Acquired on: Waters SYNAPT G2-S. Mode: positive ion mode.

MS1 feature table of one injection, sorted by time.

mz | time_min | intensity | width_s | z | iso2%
214.914 | 4.50 | 3.8e2 | 7 | - | -
219.050 | 4.50 | 1.4e2 | 8 | - | -
195.997 | 4.50 | 1.0e2 | 3 | - | -
136.069 | 4.50 | 8.2e1 | 4 | - | -
159.060 | 4.50 | 7.4e1 | 6 | - | -
114.961 | 4.51 | 2.7e2 | 3 | - | -
229.138 | 4.51 | 2.7e2 | 14 | - | -
258.883 | 4.51 | 2.1e2 | 6 | - | -
214.137 | 4.51 | 2.0e2 | 9 | - | -
192.144 | 4.51 | 1.2e2 | 2 | - | -
312.333 | 4.52 | 2.0e2 | 5 | - | -
168.008 | 4.52 | 1.6e2 | 2 | - | -
153.993 | 4.52 | 9.6e1 | 6 | - | -
219.054 | 4.53 | 2.2e2 | 4 | - | -
156.956 | 4.53 | 2.2e2 | 6 | - | -
122.089 | 4.53 | 1.8e2 | 15 | - | -
110.002 | 4.53 | 1.0e2 | 6 | - | -
199.176 | 4.54 | 1.9e2 | 10 | - | -
138.957 | 4.54 | 1.2e2 | 5 | - | -
179.986 | 4.54 | 9.9e1 | 4 | - | -
140.962 | 4.55 | 3.6e2 | 7 | - | -
195.907 | 4.55 | 3.2e2 | 5 | - | -
151.918 | 4.55 | 2.8e2 | 5 | - | -
118.079 | 4.55 | 2.7e2 | 6 | - | -
114.963 | 4.55 | 2.5e2 | 20 | - | -
281.098 | 4.55 | 1.5e2 | 14 | - | -
171.973 | 4.55 | 1.0e2 | 4 | - | -
140.997 | 4.56 | 2.2e2 | 4 | - | -
156.957 | 4.56 | 1.5e2 | 19 | - | -
134.936 | 4.57 | 3.3e2 | 6 | - | -
102.006 | 4.57 | 3.1e2 | 10 | - | -
192.946 | 4.57 | 2.7e2 | 6 | - | -
78.978 | 4.57 | 1.4e2 | 3 | - | -
176.979 | 4.57 | 1.3e2 | 7 | - | -
192.145 | 4.57 | 1.0e2 | 6 | - | -
284.296 | 4.57 | 2.8e2 | 8 | - | -
168.950 | 4.57 | 1.4e2 | 14 | - | -
157.997 | 4.57 | 1.3e2 | 8 | - | -
230.887 | 4.58 | 3.9e2 | 12 | - | -
195.119 | 4.58 | 1.4e2 | 11 | - | -
109.963 | 4.58 | 1.2e2 | 16 | - | -
135.038 | 4.58 | 6.3e1 | 7 | - | -
116.969 | 4.62 | 2.4e2 | 9 | - | -
122.054 | 4.62 | 1.8e2 | 11 | - | -
236.937 | 4.62 | 1.6e2 | 8 | - | -
384.270 | 4.62 | 1.4e2 | 6 | - | -
179.059 | 4.62 | 1.3e2 | 17 | - | -
155.112 | 4.62 | 1.0e2 | 8 | - | -
125.980 | 4.63 | 2.6e2 | 5 | - | -
172.972 | 4.63 | 2.6e2 | 4 | - | -
214.911 | 4.63 | 2.4e2 | 6 | - | -
181.104 | 4.63 | 2.4e2 | 15 | - | -
218.922 | 4.63 | 1.2e2 | 7 | - | -
103.950 | 4.63 | 1.1e2 | 6 | - | -
166.954 | 4.64 | 2.8e2 | 7 | - | -
170.113 | 4.64 | 1.5e2 | 4 | - | -
161.009 | 4.64 | 9.4e1 | 9 | - | -
219.050 | 4.65 | 2.0e2 | 5 | - | -
94.959 | 4.65 | 1.8e2 | 6 | - | -
127.950 | 4.65 | 6.4e1 | 4 | - | -
233.096 | 4.66 | 2.2e2 | 8 | - | -
100.925 | 4.66 | 2.0e2 | 11 | - | -
204.112 | 4.66 | 1.9e2 | 11 | - | -
209.976 | 4.66 | 1.5e2 | 4 | - | -
195.904 | 4.66 | 1.2e2 | 6 | - | -
197.121 | 4.66 | 1.0e2 | 8 | - | -
182.959 | 4.67 | 2.7e2 | 8 | - | -
218.106 | 4.67 | 2.2e2 | 4 | - | -
156.071 | 4.67 | 9.8e1 | 7 | - | -
182.957 | 4.67 | 3.2e2 | 16 | - | -
413.272 | 4.67 | 2.5e2 | 5 | - | -
136.926 | 4.67 | 2.4e2 | 3 | - | -
177.942 | 4.68 | 1.5e2 | 4 | - | -
86.011 | 4.68 | 1.2e2 | 5 | - | -
190.931 | 4.70 | 3.0e2 | 3 | - | -
111.963 | 4.70 | 2.3e2 | 3 | - | -
131.969 | 4.70 | 1.4e2 | 4 | - | -
138.965 | 4.71 | 1.8e2 | 2 | - | -
268.910 | 4.72 | 4.4e2 | 5 | - | -
161.006 | 4.72 | 2.9e2 | 9 | - | -
309.187 | 4.72 | 9.2e1 | 3 | - | -
172.129 | 4.73 | 2.3e2 | 4 | - | -
181.927 | 4.73 | 1.4e2 | 12 | - | -
173.044 | 4.73 | 7.9e1 | 3 | - | -
157.079 | 4.74 | 4.3e2 | 12 | - | -
174.145 | 4.74 | 2.9e2 | 8 | - | -
118.080 | 4.74 | 2.0e2 | 5 | - | -
125.101 | 4.74 | 1.8e2 | 4 | - | -
161.091 | 4.74 | 1.7e2 | 15 | - | -
141.930 | 4.74 | 1.5e2 | 11 | - | -
158.956 | 4.74 | 1.2e2 | 5 | - | -
223.128 | 4.74 | 5.8e1 | 4 | - | -
192.142 | 4.75 | 2.9e2 | 3 | - | -
133.058 | 4.75 | 1.2e2 | 8 | - | -
104.002 | 4.75 | 3.8e2 | 4 | - | -
191.939 | 4.75 | 2.7e2 | 8 | - | -
140.062 | 4.75 | 2.2e2 | 5 | - | -
429.248 | 4.75 | 1.7e2 | 3 | - | -
158.969 | 4.75 | 1.2e2 | 4 | - | -
92.959 | 4.77 | 2.2e2 | 3 | - | -
163.105 | 4.77 | 1.3e2 | 9 | - | -
141.977 | 4.78 | 3.1e2 | 6 | - | -
100.950 | 4.78 | 2.9e2 | 21 | - | -
105.027 | 4.78 | 2.9e2 | 6 | - | -
157.997 | 4.78 | 1.3e2 | 7 | - | -
293.109 | 4.78 | 1.2e2 | 7 | - | -
263.901 | 4.78 | 8.1e1 | 7 | - | -
130.059 | 4.79 | 2.9e2 | 7 | - | -
229.138 | 4.79 | 1.6e2 | 18 | - | -
177.943 | 4.79 | 1.3e2 | 7 | - | -
199.145 | 4.80 | 1.8e2 | 9 | - | -
233.097 | 4.80 | 1.2e2 | 8 | - | -
98.978 | 4.80 | 1.1e2 | 7 | - | -
126.981 | 4.83 | 2.0e2 | 10 | - | -
111.085 | 4.83 | 1.9e2 | 4 | - | -
236.937 | 4.83 | 1.5e2 | 7 | - | -
110.002 | 4.83 | 1.4e2 | 12 | - | -
122.054 | 4.83 | 1.4e2 | 8 | - | -
241.881 | 4.85 | 1.3e2 | 10 | - | -
184.880 | 4.85 | 1.0e2 | 8 | - | -
280.870 | 4.85 | 9.7e1 | 10 | - | -
208.939 | 4.85 | 9.4e1 | 6 | - | -
133.921 | 4.85 | 9.4e1 | 5 | - | -
233.075 | 4.86 | 2.0e2 | 6 | - | -
172.973 | 4.86 | 1.7e2 | 13 | - | -
177.121 | 4.86 | 1.3e2 | 6 | - | -
218.105 | 4.86 | 3.9e2 | 6 | - | -
301.076 | 4.86 | 3.3e2 | 6 | - | -
192.945 | 4.87 | 2.7e2 | 11 | - | -
383.264 | 4.87 | 2.4e2 | 3 | - | -
131.997 | 4.87 | 1.5e2 | 6 | - | -
193.926 | 4.87 | 1.5e2 | 11 | - | -
126.965 | 4.88 | 3.4e2 | 7 | - | -
209.924 | 4.88 | 3.3e2 | 10 | - | -
218.150 | 4.88 | 2.0e2 | 3 | - | -
161.090 | 4.88 | 2.0e2 | 8 | - | -
143.977 | 4.88 | 1.6e2 | 7 | - | -
279.863 | 4.88 | 1.3e2 | 3 | - | -
182.129 | 4.88 | 1.1e2 | 3 | - | -
125.980 | 4.89 | 2.9e2 | 6 | - | -
95.967 | 4.89 | 2.9e2 | 2 | - | -
149.018 | 4.89 | 2.6e2 | 8 | - | -
151.916 | 4.89 | 1.6e2 | 9 | - | -
218.927 | 4.90 | 1.1e2 | 6 | - | -
241.100 | 4.90 | 1.0e2 | 3 | - | -
275.890 | 4.90 | 6.0e1 | 5 | - | -
194.115 | 4.90 | 3.6e2 | 2 | - | -
192.936 | 4.90 | 2.4e2 | 5 | - | -
312.324 | 4.90 | 2.1e2 | 5 | - | -
173.925 | 4.90 | 2.0e2 | 4 | - | -
222.957 | 4.90 | 1.6e2 | 6 | - | -
135.037 | 4.90 | 1.4e2 | 5 | - | -
156.957 | 4.90 | 1.3e2 | 6 | - | -
170.924 | 4.90 | 8.9e1 | 5 | - | -
137.958 | 4.91 | 3.5e2 | 3 | - | -
284.294 | 4.91 | 3.0e2 | 4 | - | -
190.929 | 4.91 | 2.7e2 | 1 | - | -
140.960 | 4.91 | 2.0e2 | 4 | - | -
170.975 | 4.91 | 1.8e2 | 7 | - | -
174.143 | 4.91 | 1.6e2 | 5 | - | -
281.101 | 4.91 | 1.4e2 | 10 | - | -
86.946 | 4.91 | 1.3e2 | 4 | - | -
309.938 | 4.91 | 9.3e1 | 3 | - | -
261.128 | 4.92 | 2.4e2 | 9 | - | -
181.102 | 4.92 | 1.9e2 | 10 | - | -
144.987 | 4.92 | 1.8e2 | 6 | - | -
187.122 | 4.92 | 1.5e2 | 14 | - | -
187.089 | 4.92 | 1.1e2 | 3 | - | -
170.092 | 4.92 | 9.0e1 | 4 | - | -
214.914 | 4.92 | 4.4e2 | 13 | - | -
173.046 | 4.92 | 2.9e2 | 2 | - | -
131.924 | 4.92 | 2.8e2 | 7 | - | -
142.956 | 4.92 | 2.5e2 | 5 | - | -
114.958 | 4.92 | 2.4e2 | 12 | - | -
214.137 | 4.92 | 2.3e2 | 13 | - | -
139.958 | 4.92 | 2.0e2 | 10 | - | -
121.024 | 4.92 | 1.2e2 | 7 | - | -
223.906 | 4.92 | 8.2e1 | 4 | - | -
168.948 | 4.92 | 7.9e1 | 6 | - | -
195.118 | 4.94 | 2.7e2 | 9 | - | -
312.329 | 4.94 | 2.5e2 | 10 | - | -
192.141 | 4.94 | 2.4e2 | 5 | - | -
99.962 | 4.94 | 2.3e2 | 15 | - | -
407.241 | 4.94 | 1.8e2 | 3 | - | -
91.047 | 4.94 | 1.2e2 | 8 | - | -
78.978 | 4.94 | 7.5e1 | 5 | - | -
190.927 | 4.95 | 2.8e2 | 9 | - | -
268.910 | 4.95 | 2.8e2 | 7 | - | -
177.944 | 4.95 | 2.1e2 | 8 | - | -
182.184 | 4.95 | 1.4e2 | 4 | - | -
177.122 | 4.95 | 1.3e2 | 8 | - | -
150.909 | 4.95 | 1.1e2 | 4 | - | -
154.977 | 4.96 | 1.9e2 | 13 | - | -
89.052 | 4.96 | 1.3e2 | 6 | - | -
130.960 | 4.97 | 3.3e2 | 12 | - | -
140.957 | 4.97 | 2.1e2 | 8 | - | -
140.997 | 4.97 | 1.8e2 | 10 | - | -
367.265 | 4.98 | 1.1e2 | 5 | - | -
301.073 | 5.00 | 3.2e2 | 7 | - | -
95.966 | 5.00 | 1.3e2 | 12 | - | -
